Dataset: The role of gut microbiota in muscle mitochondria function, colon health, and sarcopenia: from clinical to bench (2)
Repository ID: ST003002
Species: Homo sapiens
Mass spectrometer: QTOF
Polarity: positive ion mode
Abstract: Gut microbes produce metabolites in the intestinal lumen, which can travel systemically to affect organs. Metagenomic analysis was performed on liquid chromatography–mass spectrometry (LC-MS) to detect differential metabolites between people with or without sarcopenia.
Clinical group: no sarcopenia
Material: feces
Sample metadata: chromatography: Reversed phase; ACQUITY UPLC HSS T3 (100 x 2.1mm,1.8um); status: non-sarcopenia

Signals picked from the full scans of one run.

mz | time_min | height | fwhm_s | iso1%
185.116 | 2.57 | 2.3e2 | 4 | -
539.229 | 2.57 | 1.0e3 | 9 | -
314.138 | 2.57 | 5.6e2 | 4 | -
203.621 | 2.57 | 4.4e2 | 5 | -
283.201 | 2.57 | 3.8e2 | 2 | -
217.155 | 2.58 | 5.1e2 | 4 | -
428.215 | 2.58 | 3.9e2 | 3 | -
223.096 | 2.58 | 3.2e2 | 8 | -
159.993 | 2.58 | 2.9e2 | 18 | -
281.149 | 2.59 | 1.1e3 | 4 | -
326.037 | 2.59 | 8.6e2 | 3 | -
386.227 | 2.59 | 6.0e2 | 4 | -
204.102 | 2.59 | 6.0e2 | 4 | -
350.207 | 2.59 | 3.4e2 | 5 | -
71.953 | 2.59 | 3.2e2 | 12 | -
316.223 | 2.60 | 8.6e2 | 4 | -
312.238 | 2.60 | 4.2e2 | 3 | -
112.953 | 2.60 | 3.8e2 | 6 | -
314.180 | 2.61 | 7.0e2 | 3 | -
267.168 | 2.61 | 6.4e2 | 4 | -
240.123 | 2.61 | 4.5e2 | 2 | -
324.191 | 2.61 | 4.1e2 | 5 | -
126.022 | 2.61 | 3.5e2 | 15 | -
111.044 | 2.61 | 3.2e2 | 4 | -
338.205 | 2.61 | 2.6e2 | 2 | -
228.133 | 2.62 | 5.6e2 | 2 | -
297.154 | 2.62 | 4.7e2 | 2 | -
122.965 | 2.62 | 4.4e2 | 75 | -
253.068 | 2.62 | 1.4e3 | 3 | -
139.039 | 2.62 | 9.3e2 | 3 | -
330.239 | 2.62 | 9.3e2 | 3 | -
253.105 | 2.62 | 7.1e2 | 40 | -
353.120 | 2.62 | 5.5e2 | 2 | -
387.190 | 2.62 | 5.1e2 | 3 | -
297.191 | 2.63 | 6.1e2 | 4 | -
114.092 | 2.63 | 4.8e2 | 8 | -
285.144 | 2.63 | 4.6e2 | 3 | -
331.139 | 2.63 | 4.0e2 | 2 | -
167.070 | 2.63 | 3.9e2 | 4 | -
225.122 | 2.64 | 5.5e2 | 3 | -
172.097 | 2.64 | 5.1e2 | 2 | -
269.137 | 2.64 | 3.4e2 | 2 | -
382.243 | 2.64 | 2.9e2 | 2 | -
289.939 | 2.65 | 3.0e2 | 8 | -
246.079 | 2.66 | 1.1e3 | 3 | -
348.105 | 2.66 | 6.9e2 | 4 | -
228.068 | 2.66 | 5.5e2 | 2 | -
133.086 | 2.66 | 3.9e2 | 2 | -
214.108 | 2.66 | 3.8e2 | 3 | -
252.159 | 2.67 | 9.0e2 | 3 | -
251.089 | 2.67 | 6.4e2 | 39 | -
151.075 | 2.67 | 5.9e2 | 46 | -
290.102 | 2.67 | 4.8e2 | 2 | -
437.191 | 2.67 | 4.5e2 | 4 | -
89.060 | 2.67 | 4.4e2 | 2 | -
237.112 | 2.67 | 3.8e2 | 9 | -
136.923 | 2.67 | 3.2e2 | 7 | -
213.113 | 2.67 | 5.5e2 | 22 | -
130.065 | 2.67 | 3.9e2 | 3 | -
307.201 | 2.68 | 1.6e3 | 3 | -
273.160 | 2.68 | 1.1e3 | 4 | -
240.122 | 2.68 | 1.0e3 | 2 | -
214.086 | 2.68 | 1.0e3 | 2 | -
373.281 | 2.68 | 7.2e2 | 6 | -
137.060 | 2.68 | 5.2e2 | 8 | -
136.075 | 2.68 | 4.6e2 | 3 | -
243.076 | 2.68 | 3.4e2 | 3 | -
104.993 | 2.68 | 3.2e2 | 17 | -
171.101 | 2.68 | 2.9e2 | 3 | -
263.142 | 2.69 | 1.3e3 | 4 | -
325.176 | 2.69 | 1.2e3 | 5 | 26
169.085 | 2.69 | 6.5e2 | 35 | -
197.125 | 2.69 | 6.1e2 | 3 | -
339.194 | 2.69 | 5.0e2 | 3 | -
86.061 | 2.69 | 3.6e2 | 6 | -
177.948 | 2.69 | 3.1e2 | 7 | -
329.150 | 2.70 | 4.5e2 | 2 | -
367.196 | 2.70 | 4.5e2 | 2 | -
222.099 | 2.70 | 4.4e2 | 3 | -
191.155 | 2.70 | 2.3e2 | 3 | -
287.207 | 2.71 | 7.9e2 | 6 | -
435.223 | 2.71 | 6.6e2 | 4 | -
107.086 | 2.71 | 2.6e2 | 3 | -
159.149 | 2.72 | 1.6e3 | 3 | -
213.122 | 2.72 | 1.2e3 | 2 | -
100.112 | 2.72 | 1.2e3 | 3 | -
128.107 | 2.72 | 1.1e3 | 3 | -
309.180 | 2.72 | 1.0e3 | 4 | -
239.116 | 2.72 | 9.5e2 | 3 | -
142.123 | 2.72 | 6.1e2 | 2 | -
335.098 | 2.72 | 5.2e2 | 2 | -
191.022 | 2.72 | 3.1e2 | 6 | -
359.228 | 2.72 | 1.3e3 | 3 | -
260.103 | 2.74 | 5.0e2 | 2 | -
300.094 | 2.74 | 4.5e2 | 6 | -
218.081 | 2.74 | 4.0e2 | 2 | -
401.286 | 2.74 | 3.6e2 | 5 | -
97.065 | 2.74 | 3.3e2 | 24 | -
91.015 | 2.74 | 2.8e2 | 12 | -
265.155 | 2.75 | 1.4e3 | 4 | -
239.090 | 2.75 | 2.6e2 | 8 | -
120.081 | 2.76 | 9.1e2 | 4 | -
322.212 | 2.76 | 9.0e2 | 3 | -
188.072 | 2.76 | 7.5e2 | 4 | -
152.034 | 2.76 | 6.3e2 | 2 | -
180.066 | 2.76 | 5.7e2 | 3 | -
382.244 | 2.76 | 3.5e2 | 3 | -
152.071 | 2.76 | 3.1e2 | 2 | -
153.091 | 2.77 | 8.4e2 | 58 | -
267.168 | 2.77 | 8.0e2 | 5 | -
180.102 | 2.77 | 6.4e2 | 3 | -
322.177 | 2.77 | 3.9e2 | 3 | -
331.129 | 2.77 | 3.7e2 | 5 | -
125.026 | 2.77 | 3.7e2 | 21 | -
264.135 | 2.77 | 3.0e2 | 2 | -
259.166 | 2.77 | 9.4e2 | 2 | -
259.074 | 2.77 | 4.4e2 | 2 | -
132.102 | 2.77 | 3.4e2 | 8 | -
289.118 | 2.78 | 4.2e2 | 4 | -
301.119 | 2.79 | 8.4e2 | 3 | -
149.074 | 2.79 | 6.4e2 | 2 | -
279.136 | 2.79 | 5.5e2 | 2 | -
345.213 | 2.80 | 1.2e3 | 4 | -
161.108 | 2.80 | 1.0e3 | 4 | -
131.118 | 2.80 | 8.8e2 | 3 | -
332.217 | 2.80 | 6.9e2 | 5 | -
261.125 | 2.80 | 6.4e2 | 3 | -
366.130 | 2.80 | 6.4e2 | 3 | -
379.136 | 2.80 | 5.3e2 | 2 | -
335.170 | 2.80 | 5.0e2 | 3 | -
300.192 | 2.80 | 4.1e2 | 4 | -
290.139 | 2.80 | 4.1e2 | 2 | -
346.165 | 2.80 | 3.8e2 | 2 | -
367.195 | 2.80 | 3.7e2 | 2 | -
354.166 | 2.80 | 3.4e2 | 3 | -
159.992 | 2.80 | 3.0e2 | 3 | -
136.062 | 2.81 | 1.3e3 | 4 | -
196.060 | 2.81 | 7.1e2 | 2 | -
201.069 | 2.81 | 5.6e2 | 3 | -
293.197 | 2.81 | 5.4e2 | 3 | -
340.183 | 2.81 | 4.6e2 | 6 | -
243.149 | 2.81 | 3.4e2 | 2 | -
318.202 | 2.82 | 1.3e3 | 3 | -
293.222 | 2.82 | 6.8e2 | 3 | -
313.184 | 2.82 | 4.5e2 | 2 | -
328.222 | 2.82 | 2.9e2 | 2 | -
241.106 | 2.82 | 3.6e2 | 6 | -
146.060 | 2.82 | 3.2e2 | 4 | -
332.197 | 2.83 | 9.1e2 | 3 | -
214.109 | 2.83 | 7.3e2 | 3 | -
246.170 | 2.83 | 4.7e2 | 3 | -
98.962 | 2.83 | 4.0e2 | 2 | -
252.123 | 2.83 | 2.8e2 | 2 | -
130.159 | 2.84 | 1.6e3 | 4 | -
218.175 | 2.84 | 1.5e3 | 3 | -
239.139 | 2.84 | 1.2e3 | 4 | -
229.097 | 2.84 | 1.0e3 | 5 | -
227.082 | 2.84 | 8.2e2 | 3 | -
362.196 | 2.84 | 6.8e2 | 2 | -
193.084 | 2.84 | 5.9e2 | 56 | -
141.091 | 2.84 | 5.1e2 | 40 | -
182.082 | 2.84 | 4.6e2 | 3 | -
354.194 | 2.84 | 4.3e2 | 2 | -
295.115 | 2.84 | 4.3e2 | 11 | -
201.104 | 2.84 | 2.6e2 | 2 | -
302.207 | 2.85 | 1.1e3 | 4 | -
247.108 | 2.85 | 9.3e2 | 4 | -
241.154 | 2.85 | 8.7e2 | 2 | -
350.232 | 2.85 | 4.3e2 | 2 | -
174.964 | 2.85 | 3.3e2 | 8 | -
363.162 | 2.86 | 7.7e2 | 3 | -
358.207 | 2.86 | 7.4e2 | 3 | -
324.190 | 2.86 | 5.9e2 | 8 | -
310.174 | 2.86 | 3.8e2 | 3 | -
293.150 | 2.86 | 3.4e2 | 3 | -
137.060 | 2.86 | 2.9e2 | 10 | -
360.212 | 2.87 | 8.3e2 | 4 | -
211.095 | 2.87 | 7.5e2 | 47 | -
445.233 | 2.87 | 7.3e2 | 3 | -
288.191 | 2.87 | 6.7e2 | 7 | -
209.079 | 2.87 | 5.5e2 | 51 | -
165.054 | 2.87 | 5.0e2 | 2 | -
276.180 | 2.87 | 4.8e2 | 2 | -
297.128 | 2.87 | 4.2e2 | 2 | -
221.165 | 2.87 | 9.9e2 | 3 | -
307.176 | 2.87 | 6.9e2 | 2 | -
383.181 | 2.87 | 5.2e2 | 2 | -
197.118 | 2.87 | 4.8e2 | 32 | -
136.923 | 2.87 | 3.9e2 | 10 | -
482.308 | 2.88 | 1.1e3 | 3 | -
308.196 | 2.88 | 9.2e2 | 3 | -
111.044 | 2.88 | 2.5e2 | 3 | -
313.223 | 2.89 | 1.4e3 | 4 | -
506.191 | 2.89 | 7.3e2 | 3 | -
251.125 | 2.89 | 4.1e2 | 4 | -
368.181 | 2.90 | 8.8e2 | 4 | -
213.112 | 2.90 | 6.8e2 | 26 | -
323.159 | 2.90 | 3.7e2 | 4 | -
243.149 | 2.90 | 3.6e2 | 2 | -
297.133 | 2.90 | 2.6e2 | 3 | -
